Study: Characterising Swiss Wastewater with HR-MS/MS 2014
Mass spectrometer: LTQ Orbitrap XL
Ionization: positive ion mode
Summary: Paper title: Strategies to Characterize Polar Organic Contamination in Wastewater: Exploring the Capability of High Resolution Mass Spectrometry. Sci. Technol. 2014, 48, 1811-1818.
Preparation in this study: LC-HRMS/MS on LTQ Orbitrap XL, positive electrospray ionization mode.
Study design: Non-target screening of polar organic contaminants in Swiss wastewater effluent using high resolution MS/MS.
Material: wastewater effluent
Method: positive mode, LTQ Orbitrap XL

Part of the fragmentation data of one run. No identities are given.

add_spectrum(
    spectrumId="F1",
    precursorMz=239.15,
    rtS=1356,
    data=[(72.0493, 4), (77.9589, 3), (80.9556, 6), (90.9439, 19), (105.1134, 4), (108.9457, 3), (123.1202, 4), (132.9452, 5), (151.1759, 4), (162.8867, 11), (165.0437, 3), (165.8296, 11), (171.0283, 8), (176.9522, 10), (181.9425, 100), (191.0764, 5), (193.0034, 7), (193.9211, 5), (195.0434, 61), (197.1667, 1), (203.2001, 4), (206.9559, 71), (209.0778, 23), (211.0000, 1), (211.9759, 3), (221.0826, 57), (222.9248, 5)]
)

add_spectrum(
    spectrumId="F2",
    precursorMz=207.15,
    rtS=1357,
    data=[(68.9514, 1), (71.9389, 11), (80.8789, 1), (88.8610, 32), (90.9528, 2), (95.0341, 1), (100.9035, 3), (104.9786, 3), (106.8827, 5), (114.9427, 2), (117.0432, 3), (123.1180, 1), (131.0509, 4), (132.8492, 51), (144.9194, 36), (146.8937, 6), (148.9542, 1), (150.9484, 100), (160.9066, 12), (162.9643, 4), (164.9644, 6), (174.8625, 52), (178.9786, 4), (189.0569, 23), (189.8793, 3), (190.9034, 2), (192.8627, 3)]
)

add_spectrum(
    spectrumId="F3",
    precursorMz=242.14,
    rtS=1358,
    data=[(112.0356, 2), (133.8333, 1), (137.0833, 2), (157.9951, 34), (170.0494, 2), (171.1156, 3), (174.0027, 3), (179.8798, 11), (186.0123, 100), (194.8333, 2), (195.9936, 6), (197.9627, 7), (199.9466, 94), (206.0833, 1), (208.9575, 3), (210.0512, 39), (214.0309, 3), (220.0638, 9), (224.0366, 70), (226.0313, 6)]
)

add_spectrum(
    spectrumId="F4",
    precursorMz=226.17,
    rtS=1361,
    data=[(93.9482, 2), (123.8804, 2), (137.8659, 2), (141.8862, 12), (147.0803, 4), (147.8267, 10), (150.9725, 6), (155.9233, 6), (166.1559, 3), (167.1501, 5), (169.9701, 100), (179.9834, 3), (180.9292, 4), (184.0272, 74), (185.1287, 2), (190.0668, 2), (193.9567, 10), (194.9528, 1), (208.0011, 22), (208.9066, 2)]
)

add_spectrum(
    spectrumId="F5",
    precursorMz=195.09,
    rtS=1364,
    data=[(77.0275, 4), (88.9900, 25), (104.9167, 1), (109.9547, 3), (111.0000, 1), (120.9502, 12), (123.0895, 7), (127.0226, 13), (133.0568, 30), (136.9303, 6), (137.9646, 64), (138.9854, 9), (149.0159, 29), (150.8977, 11), (153.0244, 23), (159.0063, 6), (162.1869, 28), (166.8773, 2), (177.0169, 100), (178.1660, 8)]
)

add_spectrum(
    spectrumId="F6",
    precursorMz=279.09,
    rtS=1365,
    data=[(80.8834, 2), (148.8369, 100), (166.9723, 4), (191.1067, 2), (196.9456, 2), (200.9460, 67), (203.9531, 6), (207.0424, 2), (209.9871, 4), (211.0828, 3), (219.0015, 2), (222.9362, 9), (232.9873, 10), (237.1479, 1), (246.9701, 52), (248.9714, 1), (250.2306, 2), (260.9037, 14), (262.8412, 1)]
)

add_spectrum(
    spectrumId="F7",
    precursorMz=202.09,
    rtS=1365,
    data=[(87.0364, 5), (110.1033, 9), (112.0833, 2), (122.0478, 3), (123.9709, 14), (132.0884, 14), (133.9167, 1), (142.0295, 4), (145.9174, 100), (156.0304, 5), (157.0833, 1), (159.0397, 3), (160.0815, 8), (168.8619, 3), (169.9164, 45), (171.9691, 4), (173.9546, 9), (183.8577, 26), (185.9167, 2)]
)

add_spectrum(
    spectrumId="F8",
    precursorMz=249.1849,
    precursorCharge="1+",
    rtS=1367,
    data=[(120.9762, 1), (123.1241, 2), (132.9891, 2), (134.9777, 2), (161.0029, 3), (164.9044, 2), (167.0134, 1), (172.8680, 5), (175.0798, 8), (187.1092, 1), (188.8946, 10), (190.9841, 2), (193.0667, 5), (203.0264, 4), (205.0867, 4), (207.1041, 7), (213.1236, 2), (216.8488, 13), (220.0387, 1), (231.0116, 100)]
)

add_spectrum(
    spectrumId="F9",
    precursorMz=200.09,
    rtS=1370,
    data=[(74.0868, 10), (100.9167, 2), (101.9516, 5), (118.9167, 1), (124.9167, 3), (125.9253, 16), (138.8932, 12), (144.0747, 6), (150.0833, 1), (153.8147, 9), (154.9822, 8), (157.8333, 3), (158.9416, 4), (165.0833, 2), (165.8333, 2), (167.9389, 80), (170.1199, 3), (172.0531, 100), (181.8207, 58), (182.9366, 31)]
)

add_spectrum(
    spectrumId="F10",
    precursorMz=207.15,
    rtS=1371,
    data=[(95.0833, 1), (98.0402, 3), (100.8624, 2), (106.8839, 7), (116.9389, 6), (124.8802, 2), (128.8456, 12), (131.8528, 5), (132.9085, 60), (137.0485, 3), (144.9710, 47), (147.0614, 7), (149.0078, 11), (150.9145, 100), (161.0093, 4), (162.0475, 9), (164.0022, 5), (165.0917, 15), (172.2070, 2), (174.9479, 51), (176.8463, 8), (178.9444, 2), (189.0033, 65), (190.9777, 11)]
)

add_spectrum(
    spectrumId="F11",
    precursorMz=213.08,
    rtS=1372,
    data=[(71.8979, 15), (77.9705, 14), (81.0296, 3), (82.9286, 11), (87.9560, 2), (114.8713, 10), (135.0801, 4), (139.1164, 2), (145.0413, 5), (149.0379, 2), (153.0380, 3), (157.0144, 7), (166.9563, 3), (169.8911, 10), (171.0592, 38), (177.2112, 4), (180.8453, 62), (183.0269, 4), (184.9536, 100), (195.0624, 67), (195.9819, 6)]
)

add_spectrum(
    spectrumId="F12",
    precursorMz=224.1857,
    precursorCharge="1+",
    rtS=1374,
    data=[(99.9474, 3), (113.9101, 3), (125.8662, 3), (137.8349, 4), (141.9273, 20), (156.0194, 5), (165.9486, 2), (169.8542, 100), (180.1265, 2), (184.0718, 72), (194.0099, 9), (196.2500, 1), (198.2355, 6), (208.0785, 26), (209.0445, 11), (209.7798, 6), (211.0717, 6)]
)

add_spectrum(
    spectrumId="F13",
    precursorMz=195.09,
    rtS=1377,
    data=[(81.0727, 2), (88.9052, 3), (96.8583, 1), (122.8746, 4), (125.0699, 2), (133.0075, 8), (134.9226, 1), (135.9446, 3), (138.0464, 9), (149.0217, 7), (150.9208, 6), (151.9617, 1), (153.0396, 1), (162.9603, 100), (164.8825, 1), (167.0467, 1), (176.8577, 21), (177.8846, 1), (179.9485, 1)]
)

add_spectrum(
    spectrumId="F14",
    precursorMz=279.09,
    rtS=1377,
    data=[(80.9073, 2), (117.0363, 1), (148.8320, 100), (155.9037, 1), (166.9882, 2), (182.9934, 2), (185.8348, 1), (200.9031, 69), (203.9944, 7), (210.9769, 3), (222.2614, 1), (222.8834, 5), (232.9362, 5), (234.2152, 3), (235.0887, 2), (246.8914, 43), (248.9686, 1), (261.0363, 13), (262.0864, 3)]
)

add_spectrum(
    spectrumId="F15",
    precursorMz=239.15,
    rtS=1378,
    data=[(71.9815, 6), (88.9185, 5), (98.8767, 3), (118.9112, 5), (132.9690, 12), (137.1203, 2), (138.8786, 7), (149.1926, 2), (151.0732, 3), (153.0966, 3), (162.0283, 2), (165.0112, 3), (170.9269, 5), (174.9353, 4), (176.9461, 1), (179.0852, 5), (181.9644, 100), (191.1106, 2), (192.9152, 11), (195.1106, 28), (197.1156, 6), (203.2040, 3), (206.9639, 57), (209.0324, 8), (220.8983, 37), (221.9877, 3), (222.9981, 3), (225.0402, 3)]
)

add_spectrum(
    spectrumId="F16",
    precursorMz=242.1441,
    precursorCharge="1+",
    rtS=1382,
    data=[(73.9474, 2), (97.9481, 6), (124.8788, 2), (130.8612, 3), (148.9167, 1), (149.9167, 2), (156.8103, 9), (158.0714, 7), (162.9412, 7), (174.0833, 2), (174.8333, 1), (182.0467, 4), (182.8663, 5), (185.9028, 100), (192.9823, 7), (197.8576, 4), (200.0226, 85), (204.9548, 2), (205.8880, 6), (206.7883, 2), (209.9372, 28), (211.9551, 18), (223.9895, 39), (224.9761, 11)]
)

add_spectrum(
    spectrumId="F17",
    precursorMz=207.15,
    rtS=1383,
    data=[(71.8813, 17), (88.9741, 31), (100.9612, 6), (106.9049, 2), (123.1291, 4), (124.9636, 1), (129.1639, 7), (131.9875, 6), (132.9740, 63), (134.8963, 4), (137.0150, 4), (145.0679, 33), (147.0075, 12), (148.9590, 3), (150.9684, 100), (160.9825, 10), (163.0834, 11), (164.8638, 14), (176.9666, 7), (178.0289, 2), (179.1977, 4), (188.9351, 44), (189.9573, 4), (192.0383, 4)]
)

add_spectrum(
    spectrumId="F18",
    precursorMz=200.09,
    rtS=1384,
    data=[(91.1117, 8), (93.9575, 5), (95.0483, 4), (100.0833, 2), (108.1124, 7), (123.9590, 3), (125.0446, 10), (125.9831, 23), (127.0586, 15), (130.0833, 2), (139.0000, 2), (144.0891, 17), (146.8649, 4), (153.9567, 10), (154.9075, 37), (155.8115, 11), (158.1154, 4), (165.9167, 2), (167.9334, 87), (169.9167, 3), (171.9034, 100), (182.1299, 39), (182.8870, 22)]
)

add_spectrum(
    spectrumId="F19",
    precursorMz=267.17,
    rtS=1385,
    data=[(94.9602, 2), (98.9210, 10), (109.1178, 5), (116.9676, 3), (123.0445, 3), (132.0454, 4), (154.9162, 37), (156.9723, 3), (172.9457, 10), (179.1428, 4), (181.0345, 3), (182.0290, 5), (189.0444, 4), (190.1529, 19), (192.9713, 3), (197.2461, 7), (207.9950, 5), (209.0393, 7), (211.1782, 23), (221.0895, 11), (222.0039, 5), (225.0748, 13), (231.0316, 25), (234.8968, 26), (236.7813, 3), (249.1110, 100), (249.7837, 4), (251.0156, 44)]
)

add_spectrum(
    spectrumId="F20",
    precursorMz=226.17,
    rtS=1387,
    data=[(98.0375, 3), (116.8816, 3), (136.0315, 3), (137.9167, 1), (141.9407, 9), (143.0140, 6), (145.8653, 2), (148.8692, 2), (152.0833, 1), (154.8689, 2), (158.8819, 3), (165.1152, 4), (170.0976, 100), (173.0000, 1), (177.9697, 2), (180.0393, 2), (182.0387, 3), (184.0305, 99), (190.0326, 3), (194.0822, 12), (195.0833, 1), (196.8310, 6), (197.9628, 16), (208.0686, 51), (208.9797, 6), (210.0490, 9)]
)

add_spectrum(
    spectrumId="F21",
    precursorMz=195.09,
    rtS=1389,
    data=[(80.9032, 8), (88.9778, 25), (96.8940, 8), (112.9170, 8), (121.0104, 5), (124.0000, 1), (125.0000, 2), (126.9679, 3), (131.0414, 3), (133.0690, 25), (134.9308, 19), (137.0417, 2), (137.9971, 49), (144.9592, 3), (146.9167, 2), (148.9411, 11), (150.8961, 11), (158.9906, 14), (165.0000, 1), (166.9566, 16), (176.9355, 100), (178.0833, 1), (180.9999, 4)]
)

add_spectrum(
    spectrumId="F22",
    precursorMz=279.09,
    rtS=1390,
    data=[(148.8427, 76), (166.9353, 2), (186.0153, 2), (200.9001, 32), (203.8407, 5), (204.8282, 100), (210.9240, 2), (221.0972, 1), (222.9500, 4), (232.9832, 4), (246.9805, 26), (261.0222, 7)]
)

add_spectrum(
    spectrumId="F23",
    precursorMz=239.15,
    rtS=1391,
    data=[(78.0070, 16), (89.0727, 6), (90.8832, 29), (103.0256, 3), (120.9065, 7), (128.8586, 4), (132.9097, 19), (146.9740, 4), (152.9218, 7), (163.0732, 11), (165.0697, 8), (165.8597, 4), (171.0585, 22), (177.0670, 8), (179.0363, 12), (181.9468, 100), (192.7944, 22), (194.9407, 50), (195.8333, 2), (197.1667, 2), (203.0342, 8), (207.0553, 93), (208.0414, 7), (208.9505, 47), (211.2081, 4), (220.9230, 84), (222.9655, 18), (224.0446, 11)]
)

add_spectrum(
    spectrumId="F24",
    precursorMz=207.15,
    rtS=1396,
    data=[(82.9578, 2), (88.9535, 43), (90.9465, 8), (94.9730, 2), (100.8848, 7), (102.8492, 2), (104.9202, 5), (107.0243, 8), (119.0133, 2), (123.1002, 5), (129.0235, 6), (130.9534, 7), (132.0491, 2), (132.9067, 81), (144.8957, 44), (148.9693, 7), (150.9626, 100), (157.1928, 2), (161.1281, 6), (163.2095, 3), (164.9381, 32), (170.9098, 4), (173.9157, 3), (174.7886, 66), (179.0038, 7), (189.0226, 43), (190.8319, 4), (191.9534, 2)]
)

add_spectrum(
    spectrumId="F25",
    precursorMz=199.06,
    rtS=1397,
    data=[(71.9019, 15), (100.0991, 4), (108.9520, 1), (110.9812, 10), (123.1200, 3), (125.0465, 8), (125.9189, 30), (135.0144, 2), (136.9409, 1), (142.0459, 1), (142.9494, 5), (152.9250, 2), (156.0530, 3), (157.0842, 2), (163.0825, 2), (166.8545, 100), (168.8781, 3), (180.9604, 28), (181.9969, 5)]
)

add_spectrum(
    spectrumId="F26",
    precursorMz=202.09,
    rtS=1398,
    data=[(97.0353, 3), (102.0707, 14), (113.8786, 2), (118.0000, 1), (122.0000, 1), (124.0269, 12), (125.9620, 4), (129.9167, 2), (136.1239, 3), (138.9689, 3), (141.8684, 3), (143.0514, 2), (145.9564, 100), (156.9862, 11), (159.8333, 2), (169.9112, 43), (173.9488, 8), (184.1414, 19), (184.9310, 51)]
)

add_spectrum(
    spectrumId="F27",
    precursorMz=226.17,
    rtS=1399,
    data=[(74.9388, 2), (107.8748, 2), (142.0006, 2), (161.8674, 1), (163.0909, 3), (169.8678, 92), (180.0304, 5), (184.0602, 100), (189.8837, 1), (190.9461, 3), (193.8815, 21), (207.9874, 30), (209.1174, 14), (211.2117, 2)]
)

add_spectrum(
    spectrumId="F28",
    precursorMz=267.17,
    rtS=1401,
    data=[(98.8616, 4), (114.1175, 3), (149.0345, 4), (150.8719, 7), (154.9210, 19), (172.9577, 7), (179.0808, 6), (188.9491, 5), (189.9017, 20), (191.0384, 4), (198.8518, 13), (203.0444, 4), (206.8602, 6), (208.0884, 8), (208.8330, 11), (210.8682, 76), (212.2048, 5), (221.0399, 43), (222.2122, 6), (223.0314, 5), (223.8868, 4), (224.9659, 16), (234.9832, 46), (237.1633, 7), (239.0743, 17), (249.0167, 100), (250.1180, 6), (250.9234, 86)]
)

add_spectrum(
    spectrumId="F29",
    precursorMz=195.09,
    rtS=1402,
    data=[(78.9321, 1), (80.9589, 2), (88.9624, 14), (96.8789, 5), (110.9759, 1), (119.0135, 2), (126.8920, 3), (132.9272, 6), (134.9146, 8), (137.1602, 3), (137.9479, 24), (149.0254, 5), (153.0290, 2), (159.1090, 2), (161.9443, 1), (162.8540, 100), (164.9180, 7), (166.9534, 1), (177.0195, 41)]
)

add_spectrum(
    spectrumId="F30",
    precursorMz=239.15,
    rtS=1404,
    data=[(71.9604, 4), (78.0475, 9), (90.8892, 24), (98.8669, 3), (133.0010, 21), (148.9178, 10), (154.9092, 4), (160.9873, 7), (162.0778, 5), (164.8910, 5), (170.9401, 15), (175.0991, 7), (176.9881, 6), (179.1241, 5), (182.0676, 100), (183.0352, 3), (192.0264, 4), (192.9507, 29), (193.9059, 7), (195.1313, 31), (197.0532, 10), (203.0878, 7), (207.0580, 73), (209.0554, 26), (221.0625, 77), (221.9922, 4), (223.0690, 9), (224.9885, 3)]
)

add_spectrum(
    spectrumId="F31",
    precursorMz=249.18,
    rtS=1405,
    data=[(107.9907, 1), (109.0860, 1), (119.0613, 1), (125.0716, 1), (132.9386, 9), (147.0529, 1), (151.1142, 1), (164.8986, 1), (170.9856, 1), (172.9395, 2), (175.0441, 3), (176.9050, 2), (182.0692, 2), (186.9571, 2), (189.0268, 8), (191.0992, 6), (193.1322, 6), (202.9868, 6), (204.8653, 4), (207.0574, 11), (213.1675, 4), (217.0078, 13), (231.0008, 100)]
)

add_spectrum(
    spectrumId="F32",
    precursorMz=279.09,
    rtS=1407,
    data=[(148.8568, 65), (166.9789, 1), (200.9170, 34), (204.8040, 100), (218.9267, 1), (223.0833, 5), (233.0164, 5), (235.0714, 3), (247.0200, 21), (249.2447, 1), (251.0833, 2), (261.1162, 6)]
)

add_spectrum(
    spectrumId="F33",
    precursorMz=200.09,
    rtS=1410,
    data=[(67.0000, 2), (73.0833, 3), (73.9467, 5), (93.1139, 8), (110.9807, 14), (112.0000, 3), (125.9907, 18), (129.9543, 8), (131.9443, 6), (140.8149, 14), (142.0299, 8), (144.0000, 2), (147.0000, 3), (155.1080, 25), (155.9702, 4), (166.8424, 16), (167.9417, 61), (170.8394, 5), (172.0127, 100), (181.9266, 47), (183.0077, 47)]
)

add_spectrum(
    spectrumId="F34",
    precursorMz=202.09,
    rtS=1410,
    data=[(101.9167, 3), (132.1323, 6), (141.8683, 4), (142.9667, 4), (144.8333, 3), (145.8635, 75), (153.1347, 5), (169.8086, 100), (173.9722, 21), (184.0224, 26), (185.0116, 65), (187.1305, 4)]
)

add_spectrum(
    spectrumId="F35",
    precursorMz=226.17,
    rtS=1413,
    data=[(86.1189, 2), (90.8680, 4), (107.8653, 2), (118.9167, 1), (123.8805, 3), (141.9297, 7), (152.0420, 2), (165.9073, 5), (167.0073, 5), (169.9343, 93), (178.0405, 2), (180.0372, 5), (181.0030, 5), (184.0280, 100), (189.8695, 4), (193.9938, 25), (194.9167, 1), (198.1122, 4), (208.0564, 15), (209.1302, 2)]
)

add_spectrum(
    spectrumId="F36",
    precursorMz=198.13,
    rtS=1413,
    data=[(69.0000, 2), (70.0354, 6), (74.0000, 2), (86.0000, 2), (89.9167, 2), (96.9061, 9), (106.9541, 4), (113.9814, 14), (123.9634, 3), (125.1571, 10), (137.0515, 7), (137.8607, 6), (150.9930, 7), (151.9461, 9), (152.9482, 5), (156.0312, 13), (163.0418, 9), (169.0354, 4), (170.1075, 27), (179.9719, 100), (181.0028, 10)]
)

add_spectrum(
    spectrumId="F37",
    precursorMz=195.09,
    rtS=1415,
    data=[(80.9136, 2), (87.9004, 4), (89.0226, 14), (102.9685, 1), (109.0323, 5), (113.0473, 1), (126.8726, 3), (132.9544, 15), (135.1723, 2), (137.1380, 1), (137.9132, 27), (149.0394, 12), (150.9486, 3), (152.0291, 2), (153.0369, 3), (159.1167, 1), (162.0747, 3), (162.7959, 100), (167.1190, 6), (176.9956, 32), (178.1341, 4), (180.7878, 1)]
)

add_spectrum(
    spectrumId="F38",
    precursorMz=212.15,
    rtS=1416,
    data=[(125.9022, 5), (128.0000, 1), (135.1362, 3), (138.1145, 6), (153.0329, 2), (154.1257, 2), (155.0420, 3), (156.0444, 18), (162.9209, 19), (169.9592, 100), (175.8333, 1), (179.9690, 28), (194.0516, 22), (195.0461, 22), (197.9455, 2)]
)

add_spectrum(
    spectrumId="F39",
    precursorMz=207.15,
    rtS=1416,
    data=[(67.0833, 1), (71.9515, 19), (72.9601, 2), (80.8707, 3), (88.9332, 40), (100.9134, 3), (105.0367, 2), (107.0687, 4), (108.0526, 2), (109.1245, 2), (118.9948, 7), (126.0477, 1), (133.0322, 65), (144.9217, 53), (147.8333, 1), (148.9448, 7), (150.8799, 100), (161.1538, 8), (162.8733, 4), (164.8911, 31), (170.9091, 6), (173.9061, 4), (174.8209, 93), (179.1368, 8), (188.9826, 41), (190.9309, 8), (191.9113, 7), (192.7958, 3)]
)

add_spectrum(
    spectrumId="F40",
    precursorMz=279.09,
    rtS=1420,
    data=[(87.0099, 1), (115.0397, 2), (148.8312, 69), (166.9501, 3), (185.8978, 4), (200.9176, 44), (204.2471, 14), (204.8351, 100), (217.1599, 2), (219.0139, 2), (222.9718, 7), (232.9734, 6), (246.9847, 39), (248.9132, 1), (251.2445, 1), (260.9845, 10)]
)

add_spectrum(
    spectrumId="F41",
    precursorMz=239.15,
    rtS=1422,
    data=[(71.9635, 7), (78.0391, 8), (88.9954, 4), (90.9196, 29), (104.8627, 2), (109.1237, 3), (118.9167, 2), (125.0258, 3), (132.9869, 13), (157.0549, 2), (163.0124, 6), (164.8851, 9), (170.8898, 21), (178.9507, 13), (182.0837, 100), (182.8333, 2), (189.0321, 7), (192.9593, 8), (195.1013, 28), (197.1165, 7), (202.9347, 8), (206.9003, 76), (208.8280, 19), (211.0422, 3), (218.9543, 4), (221.0673, 58), (222.2264, 15), (222.9852, 13)]
)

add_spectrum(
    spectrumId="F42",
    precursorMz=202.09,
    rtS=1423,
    data=[(86.9484, 4), (101.9544, 5), (115.0305, 4), (119.9167, 1), (123.9237, 9), (124.8333, 2), (131.8728, 3), (145.9890, 100), (152.0805, 10), (156.0260, 5), (160.0511, 3), (169.8478, 51), (173.9619, 22), (183.9622, 5), (185.0259, 18), (187.1109, 3)]
)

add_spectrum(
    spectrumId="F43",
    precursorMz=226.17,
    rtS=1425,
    data=[(121.0833, 1), (135.0935, 4), (141.9578, 14), (155.0872, 4), (158.1269, 2), (161.9494, 2), (165.9452, 4), (167.1283, 2), (169.9772, 76), (180.1574, 5), (181.0315, 3), (181.9778, 9), (182.9881, 9), (183.9156, 100), (194.0159, 3), (195.1071, 2), (198.1098, 10), (208.1674, 14), (209.0282, 4), (210.0000, 1), (210.7794, 2)]
)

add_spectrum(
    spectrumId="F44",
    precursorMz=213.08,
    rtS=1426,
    data=[(69.9097, 4), (71.8915, 21), (77.9360, 19), (87.9361, 18), (94.9634, 3), (110.9167, 1), (125.1264, 2), (125.8748, 3), (134.9584, 13), (148.9407, 5), (152.9816, 12), (163.0417, 5), (167.0323, 15), (170.1786, 7), (171.0732, 35), (176.9978, 5), (180.9054, 69), (183.0288, 5), (184.9555, 100), (193.1978, 4), (194.9410, 82), (196.1859, 13), (198.2102, 2)]
)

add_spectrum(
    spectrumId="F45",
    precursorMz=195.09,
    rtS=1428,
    data=[(87.0453, 1), (88.9302, 15), (96.8769, 1), (107.0445, 2), (112.9682, 1), (132.8915, 6), (134.9523, 6), (137.0268, 1), (137.9826, 16), (138.8717, 9), (148.9057, 10), (153.0080, 4), (160.1633, 2), (162.8113, 100), (166.0435, 1), (166.9275, 10), (176.8887, 51), (180.8459, 2), (190.9576, 1)]
)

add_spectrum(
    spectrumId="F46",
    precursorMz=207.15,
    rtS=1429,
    data=[(71.9042, 19), (73.0260, 2), (84.8767, 2), (96.8580, 2), (107.0200, 3), (110.9848, 5), (116.9628, 2), (121.9427, 2), (128.9124, 7), (132.8784, 64), (134.8758, 1), (137.0318, 2), (142.9619, 3), (145.1077, 49), (148.9330, 9), (150.9449, 100), (160.8755, 9), (161.9102, 4), (165.0389, 16), (170.9665, 2), (173.9787, 2), (174.8256, 65), (178.7888, 1), (189.1799, 36), (190.1991, 2)]
)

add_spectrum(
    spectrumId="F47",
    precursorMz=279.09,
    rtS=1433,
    data=[(80.9003, 2), (148.8145, 100), (166.9375, 2), (180.9841, 1), (185.8518, 3), (200.8755, 55), (210.9675, 4), (214.9971, 1), (218.8854, 2), (220.9046, 1), (222.9390, 8), (233.0038, 5), (246.1175, 3), (246.9750, 61), (261.0049, 13)]
)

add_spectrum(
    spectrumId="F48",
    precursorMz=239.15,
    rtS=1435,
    data=[(71.9303, 5), (78.0118, 10), (89.0506, 10), (112.9401, 4), (117.0000, 1), (123.0270, 3), (124.9584, 3), (133.0572, 20), (155.0249, 4), (160.9465, 4), (167.1701, 5), (171.0000, 2), (175.1138, 3), (177.0540, 3), (179.0798, 4), (181.0833, 1), (182.0549, 100), (189.2041, 2), (192.8586, 3), (194.0000, 1), (195.1531, 29), (197.0328, 17), (200.8745, 5), (203.0507, 18), (207.0887, 67), (208.8813, 13), (211.0330, 4), (220.9924, 63)]
)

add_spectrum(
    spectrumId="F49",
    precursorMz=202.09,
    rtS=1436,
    data=[(72.0833, 2), (74.9167, 2), (101.9105, 8), (121.8698, 9), (124.0163, 20), (127.9167, 2), (131.9688, 7), (145.8275, 100), (148.1299, 6), (156.0377, 4), (158.0409, 3), (160.0833, 2), (165.8679, 5), (169.8860, 85), (184.1425, 13), (184.9601, 44)]
)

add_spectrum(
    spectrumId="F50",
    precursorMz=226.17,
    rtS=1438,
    data=[(107.9474, 7), (109.1165, 6), (121.8355, 5), (123.8731, 2), (125.1300, 3), (133.8333, 1), (141.0576, 3), (141.9480, 25), (144.0746, 6), (147.9515, 2), (149.8675, 3), (162.8066, 3), (165.9709, 7), (166.9632, 2), (169.9871, 96), (176.8667, 4), (179.8683, 6), (184.0630, 100), (190.8633, 3), (194.0083, 20), (208.0097, 18), (208.9717, 19), (210.1611, 4), (210.9625, 8)]
)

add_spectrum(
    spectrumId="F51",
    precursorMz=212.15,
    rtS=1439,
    data=[(71.9335, 3), (80.8819, 4), (97.9552, 2), (121.9150, 15), (125.9695, 3), (127.8647, 5), (138.9848, 6), (139.8283, 7), (150.1144, 3), (151.0891, 10), (152.0000, 1), (154.8333, 1), (163.0915, 9), (165.9664, 5), (166.9471, 3), (169.9012, 100), (179.1250, 2), (179.9567, 15), (184.0833, 2), (194.0277, 43), (195.0504, 18), (197.2086, 3)]
)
